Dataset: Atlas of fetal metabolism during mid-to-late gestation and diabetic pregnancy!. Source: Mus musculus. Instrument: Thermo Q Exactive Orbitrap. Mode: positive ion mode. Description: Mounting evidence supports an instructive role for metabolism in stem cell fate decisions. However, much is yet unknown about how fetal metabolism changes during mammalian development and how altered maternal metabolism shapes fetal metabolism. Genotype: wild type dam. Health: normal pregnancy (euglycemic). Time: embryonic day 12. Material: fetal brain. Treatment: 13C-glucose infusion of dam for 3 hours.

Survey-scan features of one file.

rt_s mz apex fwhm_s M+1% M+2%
404 280.1088 5.0e4 19 - -
404 212.1353 4.7e4 16 - -
404 275.0917 4.6e4 19 - -
404 266.0290 4.6e4 19 - -
404 277.0988 4.5e4 19 - -
404 440.2037 4.3e4 42 - -
404 212.0528 4.1e4 29 - -
404 178.0704 4.1e4 22 - -
404 375.1154 3.6e4 13 - -
404 120.0485 3.5e4 19 - -
404 276.0951 3.2e4 19 - -
404 760.5806 2.9e4 33 - -
404 208.0774 2.7e4 13 - -
404 246.1325 2.5e4 26 - -
404 345.1669 2.3e4 13 - -
404 617.2156 1.6e4 13 - -
404 468.2417 1.4e4 22 - -
407 120.0503 2.2e5 20 - -
407 193.0940 1.6e5 26 - -
407 120.0607 1.4e5 23 - -
407 120.0299 1.3e5 16 - -
407 211.0876 1.1e5 22 - -
407 205.1175 8.1e4 19 - -
407 176.1274 7.8e4 26 - -
407 233.0620 7.1e4 19 - -
407 209.0680 6.7e4 29 - -
407 120.0824 6.7e4 16 - -
407 310.1114 6.1e4 19 - -
407 503.2060 5.9e4 16 - -
407 236.0718 5.1e4 105 - -
407 194.0651 5.0e4 19 - -
407 422.1039 4.4e4 16 - -
407 382.1985 4.2e4 33 - -
407 155.0420 4.0e4 16 - -
407 120.0464 3.2e4 17 - -
407 260.1706 3.2e4 19 - -
407 363.1047 3.1e4 13 - -
407 416.1541 2.8e4 16 - -
407 251.0533 2.4e4 13 - -
407 487.2772 2.3e4 13 - -
407 187.1069 2.2e4 19 - -
407 252.0471 2.2e4 16 - -
407 429.1568 2.1e4 16 - -
407 212.3409 2.0e4 26 - -
407 411.1587 1.8e4 13 - -
407 221.1033 1.6e4 19 - -
411 219.0465 2.2e5 17 - -
411 212.0859 1.8e5 36 - -
411 176.0910 1.7e5 23 10 -
411 212.1047 1.5e5 39 - -
411 212.0630 1.5e5 29 - -
411 312.1149 1.4e5 16 15 -
411 358.1954 9.8e4 16 24 -
411 133.0603 8.8e4 22 - -
411 212.1077 6.6e4 30 - -
411 198.0423 5.5e4 16 - -
411 216.0470 5.4e4 13 - -
411 161.0914 5.4e4 20 - -
411 212.0774 3.8e4 20 - -
411 234.0959 3.7e4 30 - -
411 221.0413 3.1e4 19 - -
411 174.0755 2.7e4 16 - -
411 174.1117 2.5e4 23 - -
411 186.1229 2.5e4 30 - -
411 441.1530 2.2e4 13 - -
411 346.1226 2.2e4 13 - -
411 171.1368 2.1e4 20 - -
411 380.1103 1.5e4 13 - -
414 266.1219 1.4e5 17 31 -
414 120.0701 1.3e5 13 - -
414 120.0999 8.8e4 20 - -
414 146.1646 7.5e4 58 - -
414 279.0463 7.1e4 13 - -
414 360.1480 6.6e4 14 - -
414 231.0965 6.4e4 33 - -
414 120.0595 6.3e4 16 - -
414 272.1420 5.4e4 17 - -
414 148.0599 5.2e4 39 - -
414 474.1595 5.0e4 13 - -
414 120.0733 4.8e4 13 - -
414 120.0583 3.6e4 16 - -
414 216.0857 3.5e4 30 - -
414 189.0861 3.4e4 26 - -
414 233.1122 3.4e4 23 - -
414 373.2063 3.0e4 13 - -
414 173.0914 2.2e4 30 - -
414 502.2733 2.2e4 13 - -
414 180.0436 1.5e4 13 - -
417 523.0453 1.5e5 16 - -
417 398.0312 1.5e5 19 - -
417 139.0173 6.0e4 124 - -
417 223.0802 6.0e4 16 - -
417 164.0661 5.8e4 124 - -
417 273.0168 5.8e4 16 - -
417 401.2125 5.3e4 20 - -
417 383.0844 5.0e4 17 - -
417 212.1107 4.4e4 26 - -
417 120.0561 3.4e4 20 - -
417 212.1378 3.1e4 36 - -
417 124.0965 2.5e4 39 - -
417 141.1129 2.0e4 36 - -
417 208.0630 1.8e4 23 - -
417 128.0703 1.6e4 23 - -
421 495.1068 2.0e5 13 - -
421 280.0904 1.8e5 16 - -
421 773.0730 1.6e5 10 - -
421 247.1389 1.2e5 16 - -
421 219.1329 8.6e4 19 - -
421 188.1022 3.5e4 13 - -
424 343.1517 1.7e5 16 - -
424 174.0866 1.6e5 19 - -
424 92.0611 1.5e5 9 - -
424 309.1275 1.2e5 22 - -
424 230.0425 5.4e4 13 - -
424 219.1734 4.4e4 45 - -
424 250.1490 4.1e4 16 - -
424 282.0974 3.8e4 16 - -
424 146.9796 3.2e4 20 - -
427 258.1396 2.2e5 21 - -
427 283.1086 1.9e5 15 - -
427 258.1678 1.6e5 22 - -
427 469.1954 1.0e5 16 - -
427 751.0908 9.5e4 15 - -
427 126.0291 9.4e4 16 - -
427 86.0956 9.2e4 9 - -
427 86.0603 8.4e4 64 - -
427 643.1034 7.9e4 12 - -
427 229.0844 4.0e4 16 - -
430 127.0186 1.9e5 21 - -
430 503.0589 1.7e5 12 - -
430 261.6039 1.5e5 12 - -
430 98.9833 1.1e5 18 - -
430 515.2103 9.8e4 18 - -
430 257.0787 9.4e4 18 - -
430 144.9815 9.0e4 19 - -
430 508.1365 8.6e4 9 - -
433 125.9844 2.4e5 21 - -
433 715.1246 2.3e5 12 - -
433 468.1071 1.9e5 15 - -
433 90.0449 1.1e5 24 - -
433 126.0584 1.0e5 22 - -
433 110.0070 9.5e4 15 - -
436 258.2220 1.4e5 21 - -
439 258.0744 1.7e5 28 - -
439 272.0898 1.0e5 19 - -
442 87.0787 2.3e5 22 - -
442 90.0566 1.1e5 31 - -
442 405.2074 9.5e4 25 - -
442 249.1547 8.7e4 22 - -
442 264.1419 8.2e4 15 - -
442 360.0548 7.9e4 12 - -
445 789.1260 2.0e5 22 32 -
445 278.1446 1.8e5 16 - -
445 90.0458 1.2e5 28 - -
445 325.1525 1.1e5 15 - -
445 610.0829 9.9e4 15 - -
445 87.0555 8.1e4 22 - -
445 90.0654 6.4e4 21 - -
448 123.0552 1.9e5 28 - -
448 485.0686 1.6e5 16 - -
448 522.1178 1.3e5 22 - -
448 669.1290 1.1e5 21 - -
448 433.3287 6.9e4 24 - -
448 542.0656 5.9e4 19 - -
451 101.0710 2.0e5 25 - -
451 296.1149 1.0e5 30 - -
451 171.0758 1.0e5 30 - -
451 189.1224 9.2e4 25 - -
451 158.1532 8.7e4 46 - -
451 92.0166 8.5e4 22 - -
451 116.0341 7.3e4 12 - -
455 473.1174 2.2e5 18 20 -
455 147.0878 1.7e5 12 - -
455 433.1033 7.8e4 12 - -
455 367.1483 6.9e4 12 - -
455 349.1159 5.5e4 18 - -
457 147.0280 1.6e5 15 - -
457 155.0419 1.4e5 12 - -
457 152.0724 1.3e5 9 - -
457 220.0804 9.2e4 12 - -
457 212.0618 8.8e4 18 - -
457 234.0758 8.1e4 12 - -
457 157.0731 7.2e4 15 - -
457 112.0868 5.9e4 508 - -
460 219.0964 1.5e5 15 - -
460 266.1221 1.0e5 18 - -
460 519.1757 9.2e4 12 - -
460 146.1646 9.0e4 49 - -
460 156.0970 5.0e4 15 - -
463 513.1365 1.5e5 12 - -
463 293.0910 1.3e5 12 - -
463 629.2492 1.3e5 21 - -
463 146.1169 1.2e5 15 - -
463 359.1460 1.2e5 37 - -
463 330.1405 1.1e5 9 - -
463 309.1276 9.7e4 15 - -
463 238.0438 8.6e4 15 - -
463 85.0479 4.9e4 12 - -
463 161.1274 4.8e4 12 - -
466 294.0933 2.0e5 24 - -
466 107.0806 1.5e5 24 - -
466 471.1383 1.4e5 18 - -
466 104.0821 1.2e5 24 - -
469 148.0659 1.9e5 21 - -
469 421.1090 1.4e5 24 - -
469 148.1087 1.1e5 21 - -
469 291.0833 8.2e4 24 - -
469 150.0460 8.0e4 24 - -
469 98.9811 6.2e4 24 - -
472 353.1066 1.8e5 33 - -
472 149.0569 1.6e5 24 - -
472 572.1845 1.2e5 18 - -
472 148.0127 1.2e5 25 - -
472 198.0518 1.1e5 18 - -
472 103.0583 1.1e5 27 - -
472 397.1547 9.8e4 27 - -
472 148.0680 9.0e4 24 - -
472 87.0636 8.2e4 15 - -
472 104.0580 8.1e4 24 - -
472 149.0426 7.7e4 12 - -
472 104.0617 6.7e4 24 - -
472 148.0834 5.4e4 22 - -
472 88.0669 4.6e4 15 - -
475 84.0446 2.2e5 27 - -
475 378.1219 1.6e5 22 - -
475 71.0726 1.4e5 21 - -
475 91.7835 1.2e5 21 - -
475 207.0577 9.8e4 36 - -
475 104.1061 8.9e4 25 - -
475 119.0894 7.9e4 268 - -
475 71.0713 6.5e4 27 - -
475 377.1488 5.8e4 33 - -
478 136.0505 2.2e5 9 - -
478 339.1063 1.4e5 15 - -
478 79.0215 1.2e5 672 - -
478 148.0114 1.2e5 37 - -
478 80.9731 1.1e5 24 - -
478 367.0994 8.6e4 18 - -
478 366.9511 7.9e4 15 - -
478 367.1824 7.2e4 21 - -
478 425.0416 5.5e4 28 - -
478 355.1129 5.4e4 27 - -
478 154.0436 5.1e4 25 - -
478 78.0463 4.5e4 22 - -
481 175.1074 1.3e5 19 - -
481 242.1253 8.5e4 18 - -
481 354.1103 8.0e4 30 - -
485 297.5868 2.0e5 25 - -
485 162.0973 1.1e5 15 - -
485 98.0601 5.5e4 15 - -
488 582.2079 2.2e5 13 32 -
488 222.0281 2.1e5 33 - -
488 351.1081 1.5e5 15 - -
488 336.1387 1.0e5 21 - -
488 102.1277 6.1e4 19 - -
491 137.0542 2.0e5 18 - -
491 246.0783 1.9e5 37 - -
491 183.8745 1.8e5 9 - -
491 381.1012 1.5e5 15 - -
491 373.1621 1.5e5 22 - -
491 359.1669 1.3e5 18 - -
491 88.0395 1.2e5 28 - -
491 301.1256 7.5e4 12 - -
491 485.1271 6.6e4 12 - -
491 156.0537 4.8e4 28 - -
491 384.1125 4.3e4 13 - -
494 402.1528 1.2e5 19 - -
494 378.0671 1.2e5 13 - -
494 116.0340 1.2e5 19 - -
494 404.1595 1.1e5 19 26 -
494 198.0363 1.0e5 13 - -
494 339.0915 7.2e4 16 - -
494 403.1559 6.0e4 19 - -
494 212.1026 5.4e4 15 - -
494 238.0912 4.9e4 19 - -
494 125.0707 4.6e4 140 - -
497 195.0025 1.1e5 12 - -
497 302.0621 9.2e4 22 - -
497 184.0097 8.0e4 19 - -
497 306.0570 6.0e4 12 - -
497 306.0739 4.9e4 12 - -
497 250.0917 4.9e4 16 - -
497 245.0600 4.4e4 15 - -
497 156.0989 4.4e4 28 - -
497 106.0862 2.8e4 66 - -
497 290.2675 1.7e4 248 - -
500 431.0707 1.8e5 19 - -
500 356.0853 1.4e5 19 - -
500 176.0303 1.3e5 16 - -
500 282.1171 1.2e5 19 - -
500 417.0892 9.8e4 12 - -
500 190.0463 8.6e4 16 - -
500 159.1121 8.0e4 44 - -
500 360.1483 7.7e4 32 - -
500 373.1097 7.2e4 13 - -
500 164.0548 6.9e4 19 - -
500 310.1116 6.4e4 22 - -
500 156.0558 6.3e4 41 - -
500 263.0483 6.2e4 28 - -
500 340.0263 5.2e4 25 - -
500 560.0767 4.8e4 19 - -
500 365.1038 4.0e4 22 - -
500 187.0181 3.6e4 13 - -
500 308.0630 3.4e4 12 - -
500 279.1273 2.8e4 19 - -
500 306.0914 2.0e4 13 - -
500 183.1009 1.7e4 51 - -
503 205.0811 2.1e5 19 - -
503 264.0535 4.4e4 31 - -
503 359.0947 3.6e4 19 - -
503 423.1812 3.4e4 60 - -
503 210.0599 2.7e4 22 - -
503 349.1160 2.5e4 28 - -
503 192.0490 2.5e4 22 - -
503 167.1061 1.5e4 72 - -
506 445.0588 1.9e5 22 - -
506 212.0527 1.4e5 16 - -
506 212.1044 1.4e5 38 - -
506 656.0943 1.2e5 16 - -
506 216.0133 1.1e5 25 - -
506 384.0546 1.0e5 19 - -
506 606.1422 8.7e4 16 - -
506 172.0712 5.8e4 25 - -
506 367.1112 4.4e4 22 - -
506 212.0206 4.1e4 22 - -
506 317.0634 4.0e4 31 - -
506 841.1021 3.6e4 13 - -
506 455.0738 3.5e4 19 - -
506 134.0807 2.5e4 31 - -
506 282.0267 2.4e4 16 - -
506 176.0658 2.1e4 19 - -
506 191.1099 2.1e4 186 - -
506 280.1015 1.7e4 19 - -
510 325.0415 1.8e5 19 23 -
510 845.1471 1.7e5 13 - -
510 195.0157 9.7e4 19 - -
510 483.0436 9.3e4 19 - -
510 260.0520 6.1e4 19 - -
510 519.1243 5.1e4 19 - -
510 342.0680 4.4e4 19 - -
510 867.1274 4.3e4 13 - -
510 422.0338 3.8e4 19 - -
510 249.9978 3.6e4 22 - -
510 122.9945 3.0e4 16 - -
510 275.0375 2.9e4 16 - -
510 343.1217 2.0e4 19 - -
510 157.0838 1.7e4 22 - -
510 554.1570 1.6e4 13 - -
510 347.1654 1.6e4 13 - -
510 133.0735 1.5e4 19 - -
513 212.0341 2.2e5 19 - -
513 212.1274 2.1e5 128 - -
513 212.0836 2.0e5 162 - -
513 639.0696 1.9e5 16 22 -
513 315.1049 1.3e5 16 - -
513 168.0284 1.2e5 19 - -
513 614.1062 1.0e5 19 38 -
513 615.1515 9.8e4 16 - -
513 613.1025 7.3e4 19 - -
513 212.1752 6.1e4 13 - -
513 628.1231 5.8e4 19 63 45
513 248.0751 5.7e4 19 - -
513 257.0409 5.5e4 13 - -
513 300.0368 5.2e4 28 - -
513 850.1043 4.7e4 10 - -
513 255.0633 4.7e4 19 - -
513 313.1741 4.6e4 359 - -
513 382.1466 4.3e4 16 - -
513 630.0687 4.2e4 22 - -
513 138.0544 4.1e4 16 - -
513 631.1331 3.9e4 16 - -
513 348.0684 3.8e4 44 - -
513 212.0682 3.7e4 19 - -
513 165.1128 2.7e4 115 - -
513 168.0649 2.5e4 32 - -
513 401.2459 2.3e4 215 - -
513 422.2221 1.9e4 16 - -
516 564.0955 2.1e5 16 - -
516 212.1298 1.5e5 16 - -
516 213.0932 1.1e5 35 - -
516 212.0804 9.3e4 63 - -
516 431.0448 6.2e4 19 41 -
516 146.0264 5.7e4 22 - -
516 491.0303 4.8e4 19 - -
516 433.0518 4.4e4 16 - -
516 239.0304 2.9e4 13 - -
516 175.0819 2.8e4 16 - -
516 168.0683 2.4e4 124 - -
516 318.1282 2.0e4 85 - -
516 129.0655 1.9e4 25 - -
516 227.2107 1.6e4 13 - -
516 272.0865 1.4e4 19 - -
519 375.0424 1.0e5 16 - -
519 749.1047 8.7e4 16 - -
519 780.0891 4.7e4 13 - -
519 413.0268 3.5e4 13 - -
519 382.1326 3.3e4 16 - -
519 639.1214 3.0e4 35 - -
519 450.0166 2.6e4 25 - -
522 262.1021 1.4e5 25 15 -
